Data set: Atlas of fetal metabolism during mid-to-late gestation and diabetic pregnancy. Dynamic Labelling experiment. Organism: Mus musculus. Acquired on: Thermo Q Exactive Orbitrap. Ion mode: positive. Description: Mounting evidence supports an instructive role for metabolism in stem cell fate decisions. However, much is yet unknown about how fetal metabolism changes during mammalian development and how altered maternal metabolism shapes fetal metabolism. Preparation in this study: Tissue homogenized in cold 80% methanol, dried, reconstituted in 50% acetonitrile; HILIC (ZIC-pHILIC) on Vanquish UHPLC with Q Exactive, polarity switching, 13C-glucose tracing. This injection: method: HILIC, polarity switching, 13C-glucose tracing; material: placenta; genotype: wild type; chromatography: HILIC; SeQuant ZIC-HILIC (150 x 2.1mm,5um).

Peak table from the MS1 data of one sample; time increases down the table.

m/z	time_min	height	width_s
160.9665	7.45	4.5e4	52
157.0796	7.45	2.7e4	29
384.1128	7.45	2.5e4	19
350.9625	7.45	2.5e4	12
112.1082	7.45	2.1e4	65
425.0421	7.45	2.0e4	22
297.0330	7.45	1.9e4	13
186.1230	7.45	1.9e4	293
128.0815	7.45	1.7e4	16
156.0416	7.45	1.7e4	32
186.0863	7.45	1.0e4	26
184.0589	7.50	3.5e4	23
212.0834	7.50	3.4e4	26
147.0889	7.50	2.3e4	16
100.0216	7.50	2.2e4	16
340.0177	7.50	2.0e4	13
245.9774	7.50	1.3e4	19
113.1090	7.50	1.2e4	228
338.0721	7.50	9.9e3	16
184.0837	7.55	5.9e4	29
433.1149	7.55	5.8e4	25
198.9220	7.55	4.6e4	25
335.0621	7.55	2.8e4	29
210.8924	7.55	2.3e4	13
299.9762	7.55	1.9e4	32
184.0454	7.55	1.8e4	22
230.1855	7.55	1.3e4	13
184.9369	7.55	1.3e4	26
381.9214	7.55	1.2e4	26
288.0053	7.55	1.2e4	19
300.0051	7.55	1.1e4	29
286.1495	7.55	1.0e4	13
405.0930	7.55	1.0e4	19
228.0056	7.55	9.4e3	32
169.0853	7.55	7.6e3	232
213.1590	7.55	6.9e3	96
76.0397	7.60	7.9e4	19
86.0968	7.60	5.3e4	43
244.0100	7.60	5.2e4	32
395.1593	7.60	4.6e4	32
205.0811	7.60	3.8e4	16
146.9811	7.60	2.2e4	23
372.1399	7.60	1.8e4	29
228.0362	7.60	1.1e4	32
150.0755	7.60	8.7e3	16
284.0024	7.60	7.7e3	20
80.0498	7.60	6.9e3	23
101.0598	7.66	8.1e4	16
461.1366	7.66	4.9e4	39
374.0940	7.66	3.2e4	26
252.0626	7.66	3.0e4	13
203.0473	7.66	2.8e4	13
161.1280	7.66	2.2e4	13
140.0103	7.66	2.2e4	30
164.0911	7.66	2.1e4	23
176.0303	7.66	1.8e4	20
195.0018	7.66	1.7e4	16
314.0733	7.66	1.4e4	23
232.9579	7.66	1.3e4	20
482.1957	7.66	1.2e4	23
131.0812	7.66	8.7e3	13
417.1405	7.66	8.2e3	16
151.1114	7.66	5.5e3	26
238.0910	7.71	2.9e4	26
276.0467	7.71	1.8e4	29
255.0635	7.71	1.5e4	13
358.1203	7.71	9.6e3	19
130.0972	7.71	7.7e3	13
113.0709	7.77	6.6e4	23
560.0763	7.77	6.0e4	16
527.0682	7.77	4.9e4	20
198.0840	7.77	3.3e4	20
191.0656	7.77	2.9e4	10
282.8384	7.77	2.4e4	35
245.0603	7.77	2.0e4	20
114.0549	7.77	2.0e4	33
115.0865	7.77	1.9e4	23
200.8930	7.77	1.8e4	35
565.0240	7.77	1.8e4	13
361.1812	7.77	1.5e4	13
266.8645	7.77	1.5e4	23
308.0627	7.77	1.5e4	17
322.8307	7.77	1.3e4	17
133.0968	7.77	1.1e4	16
272.1705	7.77	9.0e3	36
252.0137	7.77	8.5e3	20
110.0964	7.77	6.6e3	32
511.0944	7.82	6.0e4	23
205.9991	7.82	3.8e4	17
175.1073	7.82	3.7e4	20
203.1131	7.82	3.4e4	17
264.0386	7.82	3.0e4	23
378.0694	7.82	2.4e4	23
549.0498	7.82	2.1e4	17
190.0251	7.82	2.0e4	13
360.0590	7.82	1.7e4	20
135.0219	7.82	1.7e4	13
116.1434	7.82	1.5e4	17
145.0603	7.82	1.3e4	40
146.9251	7.82	1.2e4	36
